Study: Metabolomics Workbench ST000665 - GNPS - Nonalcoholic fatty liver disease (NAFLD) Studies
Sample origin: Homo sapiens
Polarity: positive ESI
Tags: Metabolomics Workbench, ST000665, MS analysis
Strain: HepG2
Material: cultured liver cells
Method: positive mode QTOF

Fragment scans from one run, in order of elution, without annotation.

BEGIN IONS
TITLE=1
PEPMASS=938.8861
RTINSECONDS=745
367.3371 7
369.3498 8
553.5101 4
603.5281 5
623.5719 40
637.5878 65
651.6035 100
665.6235 15
853.7153 11
856.7448 17
END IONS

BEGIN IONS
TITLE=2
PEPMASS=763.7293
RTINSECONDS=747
184.0736 9
185.0782 3
189.1636 1
203.1796 1
287.2672 2
369.3519 36
395.3852 3
461.4362 2
475.4527 9
763.7271 100
END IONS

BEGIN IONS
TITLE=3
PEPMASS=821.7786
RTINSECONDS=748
59.0626 89
369.3548 10
521.4529 35
522.4579 61
547.4709 20
548.4741 37
549.4893 51
550.4882 100
552.5128 9
575.4996 23
576.5074 38
578.5198 19
604.5402 10
763.5862 9
END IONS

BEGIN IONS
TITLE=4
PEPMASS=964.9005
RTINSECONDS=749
551.4953 4
579.5297 10
623.5756 5
637.5922 15
649.5895 41
651.6070 17
663.6109 22
665.6280 25
677.6255 11
691.6524 16
879.7374 9
882.7546 17
907.7852 5
964.9101 100
END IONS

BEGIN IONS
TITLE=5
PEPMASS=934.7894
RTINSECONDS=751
549.4864 4
551.5037 3
577.5192 7
579.5312 3
605.5430 10
606.5440 3
607.5543 6
633.5775 15
634.5862 7
635.5936 21
661.6083 16
663.6279 4
689.6372 3
934.7797 100
END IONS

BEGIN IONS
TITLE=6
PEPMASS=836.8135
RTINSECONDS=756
100.1130 21
535.4695 8
537.4873 78
549.4872 39
551.5049 19
563.5005 100
565.5174 30
577.5196 58
591.5308 19
777.5527 11
END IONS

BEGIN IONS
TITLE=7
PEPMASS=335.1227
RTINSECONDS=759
59.0643 2
95.0883 2
105.0289 3
148.8883 1
149.0244 3
232.9841 3
237.0734 1
274.9880 14
335.1274 100
END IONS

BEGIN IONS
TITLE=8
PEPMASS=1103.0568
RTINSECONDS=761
100.1115 3
659.5895 2
687.6366 1
689.6567 1
717.6713 3
773.7289 2
773.7545 1
801.7524 1
907.7585 2
907.7972 1
908.7685 24
908.8309 1
1103.0522 100
END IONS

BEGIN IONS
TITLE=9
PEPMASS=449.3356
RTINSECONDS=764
59.0628 75
116.9671 10
195.0359 35
196.0389 9
197.0420 7
237.0876 5
238.9967 7
254.0893 5
255.0941 8
292.9984 5
303.0073 5
388.9680 5
389.0123 5
449.3389 100
END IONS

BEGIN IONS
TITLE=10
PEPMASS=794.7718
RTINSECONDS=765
301.2895 6
369.3513 100
383.3660 49
521.4553 5
523.4706 5
549.4884 7
777.7366 5
794.7709 58
END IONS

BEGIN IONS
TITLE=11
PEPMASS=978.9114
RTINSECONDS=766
367.3358 4
369.3498 2
593.5453 2
595.5432 8
621.5583 5
623.5748 35
649.5911 38
651.6050 25
677.6175 19
679.6357 20
705.6468 2
784.5814 2
978.9157 100
END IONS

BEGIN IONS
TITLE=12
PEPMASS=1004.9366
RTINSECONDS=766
621.5576 39
623.5717 11
649.5873 60
651.6026 4
677.6230 5
703.6345 3
705.6552 9
810.5948 3
1004.9313 100
END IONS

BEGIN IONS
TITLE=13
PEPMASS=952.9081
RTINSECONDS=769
367.3347 4
623.5732 24
651.6053 100
679.6386 6
END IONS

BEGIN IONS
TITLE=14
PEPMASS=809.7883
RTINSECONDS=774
59.0624 13
184.0732 12
369.3511 100
370.3542 94
536.4707 11
538.4885 10
550.4925 11
564.4991 8
604.5394 8
626.5196 25
626.5775 8
750.5110 39
750.5720 16
792.7577 15
END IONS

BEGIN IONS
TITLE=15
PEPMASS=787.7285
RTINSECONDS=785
184.0735 12
185.0764 1
419.3889 3
592.6722 1
593.6807 1
785.2047 1
787.7285 100
END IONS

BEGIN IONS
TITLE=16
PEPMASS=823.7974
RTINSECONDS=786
59.0632 33
369.3477 5
522.4550 8
523.4708 28
524.4736 56
549.4868 53
550.4885 100
551.5007 22
552.5032 41
577.5172 23
578.5223 57
640.6053 10
764.5990 12
788.7113 5
END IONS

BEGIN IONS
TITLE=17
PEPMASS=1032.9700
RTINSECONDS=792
621.5593 9
623.5754 6
649.5905 100
733.6850 19
1032.9641 94
END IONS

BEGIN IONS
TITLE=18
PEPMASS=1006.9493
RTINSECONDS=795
367.3351 4
595.5441 5
621.5598 6
623.5735 78
649.5903 16
651.6047 15
705.6535 4
707.6680 11
733.6818 8
735.6994 5
1006.9484 100
END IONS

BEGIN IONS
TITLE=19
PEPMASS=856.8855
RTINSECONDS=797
264.2679 4
502.5337 26
530.5657 2
532.5436 30
558.5948 29
560.5734 3
588.6063 32
600.5035 2
761.5024 2
773.5411 1
791.5490 2
856.8801 100
END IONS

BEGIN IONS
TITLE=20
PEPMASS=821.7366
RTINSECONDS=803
521.4550 9
522.4578 14
547.4740 6
548.4749 8
549.4861 10
550.4900 28
575.5034 5
576.5051 11
578.5207 4
604.5319 2
744.6228 2
763.5929 2
804.7020 2
821.7405 100
END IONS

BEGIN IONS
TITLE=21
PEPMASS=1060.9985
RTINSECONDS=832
649.5900 100
677.6223 8
761.7131 10
1060.9966 83
END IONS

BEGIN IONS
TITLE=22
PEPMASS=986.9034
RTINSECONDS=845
100.1125 3
575.5087 2
577.5186 1
603.5342 7
687.6273 14
713.6290 1
715.6473 1
969.8855 1
986.9036 100
END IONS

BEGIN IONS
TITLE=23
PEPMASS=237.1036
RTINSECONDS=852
88.9377 7
114.9524 5
116.9685 100
134.9788 9
195.0363 64
END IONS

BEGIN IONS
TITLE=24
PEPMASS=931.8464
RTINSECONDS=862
59.0627 2
100.1131 1
603.5303 4
604.5364 10
605.5466 1
606.5457 2
630.5476 1
631.5639 8
632.5681 19
914.8180 2
931.8458 100
END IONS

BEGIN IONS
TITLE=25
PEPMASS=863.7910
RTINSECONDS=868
59.0625 4
563.5029 9
564.5049 16
575.4985 2
576.5042 4
577.5176 2
578.5197 5
589.5113 2
590.5207 5
591.5306 2
592.5349 4
603.5329 2
604.5345 4
863.7823 100
END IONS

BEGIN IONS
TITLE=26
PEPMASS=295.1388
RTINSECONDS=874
116.9685 60
134.9787 7
195.0365 100
196.0393 7
237.0835 95
END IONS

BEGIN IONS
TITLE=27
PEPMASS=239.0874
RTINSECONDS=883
77.0398 7
80.9484 11
88.9374 8
105.0344 28
116.9680 94
117.9724 39
118.9747 10
134.9775 6
163.0762 50
180.9782 15
195.0356 10
196.0397 29
197.0408 84
239.0887 100
END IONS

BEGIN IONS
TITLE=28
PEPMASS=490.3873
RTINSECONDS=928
83.0858 7
100.1133 86
116.9694 5
195.0370 34
196.0388 13
237.0827 45
238.0869 45
296.1394 10
385.9436 7
430.0212 8
431.1121 6
432.1185 12
473.2838 9
490.3887 100
END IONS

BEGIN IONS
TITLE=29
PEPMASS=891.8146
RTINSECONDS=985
59.0627 4
578.5173 1
590.5139 2
591.5355 6
592.5347 12
603.5301 3
604.5372 6
606.5602 1
618.5458 2
619.5590 1
806.5598 3
809.5925 1
888.9695 1
891.8086 100
END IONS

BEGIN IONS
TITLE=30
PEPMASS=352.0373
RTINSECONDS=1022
146.8736 19
148.8888 26
195.0363 5
232.9830 100
250.9930 24
292.0201 7
293.0041 74
311.0140 13
352.0423 16
END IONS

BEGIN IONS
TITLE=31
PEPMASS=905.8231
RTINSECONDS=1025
577.5142 2
578.5211 4
603.5345 6
604.5373 14
605.5455 17
606.5521 30
623.4957 1
631.5661 1
632.5670 4
888.6533 1
888.8193 1
905.8281 100
END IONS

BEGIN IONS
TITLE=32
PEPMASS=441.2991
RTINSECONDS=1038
59.0627 3
195.0349 3
217.0179 9
259.0642 3
260.9576 3
320.9596 4
321.2109 21
339.2215 3
359.2410 3
380.9518 12
381.0103 13
381.2325 6
383.3087 8
441.2961 100
END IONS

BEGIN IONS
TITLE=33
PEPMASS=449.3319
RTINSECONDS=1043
59.0625 100
116.9687 6
195.0364 31
196.0396 6
197.0416 5
232.9832 5
238.9993 5
255.0955 5
272.9727 6
293.0026 6
361.0305 6
388.9206 8
388.9917 6
449.3378 95
END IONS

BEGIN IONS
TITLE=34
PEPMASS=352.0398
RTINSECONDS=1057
146.8732 18
148.8888 31
195.0371 7
232.9151 4
232.9824 100
250.9924 22
292.0212 13
293.0036 67
311.0144 11
352.0424 19
END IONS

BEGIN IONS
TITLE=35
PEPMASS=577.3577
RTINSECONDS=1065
133.0860 10
177.1120 6
195.0352 5
374.9383 7
390.9873 20
430.9611 5
448.9938 6
456.9451 16
472.9722 22
473.0116 21
491.0163 7
517.0125 12
568.8527 24
577.3655 100
END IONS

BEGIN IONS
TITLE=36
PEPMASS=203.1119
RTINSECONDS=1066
82.9993 86
101.0093 100
101.9500 14
111.0043 12
119.0190 11
142.0327 5
142.9775 5
143.0202 21
143.0343 11
143.0556 68
161.0658 18
161.9687 6
162.0063 7
203.1101 32
END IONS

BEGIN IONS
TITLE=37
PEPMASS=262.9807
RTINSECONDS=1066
82.9992 16
101.0094 31
101.9512 11
104.9931 77
142.9761 5
143.0198 23
143.0557 37
161.0659 12
162.0065 6
180.9770 9
203.0760 22
203.1117 19
220.9703 5
262.9824 100
END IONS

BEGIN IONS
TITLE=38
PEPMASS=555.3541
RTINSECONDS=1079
89.0610 10
133.0862 16
177.1115 6
199.1263 4
216.9487 4
221.1379 6
374.9422 19
390.9680 5
390.9883 3
392.9497 4
397.2376 5
538.3251 6
546.8418 36
555.3540 100
END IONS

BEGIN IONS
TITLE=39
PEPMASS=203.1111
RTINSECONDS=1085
82.9990 80
100.9721 6
101.0095 100
111.0036 15
119.0211 10
125.0724 12
143.0198 32
143.0548 67
155.0816 8
161.0663 24
167.0810 11
173.1015 8
185.0922 14
203.1088 29
END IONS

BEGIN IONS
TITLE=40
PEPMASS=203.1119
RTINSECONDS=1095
82.9991 85
101.0088 100
111.0034 12
119.0193 12
125.0721 18
143.0194 26
143.0553 70
155.0835 16
161.0316 10
161.0643 17
167.0815 12
173.1083 11
185.0919 12
203.1092 32
END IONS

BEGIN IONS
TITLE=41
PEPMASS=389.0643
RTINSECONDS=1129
116.9682 30
195.0359 100
371.0565 18
389.0648 7
END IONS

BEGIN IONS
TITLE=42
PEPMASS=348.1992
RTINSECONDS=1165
69.0327 7
113.0601 100
116.9659 4
216.9502 7
276.8951 27
277.2168 6
294.9043 14
295.2215 6
313.2595 9
331.0106 10
331.1775 12
331.2417 13
331.2855 7
348.1973 69
END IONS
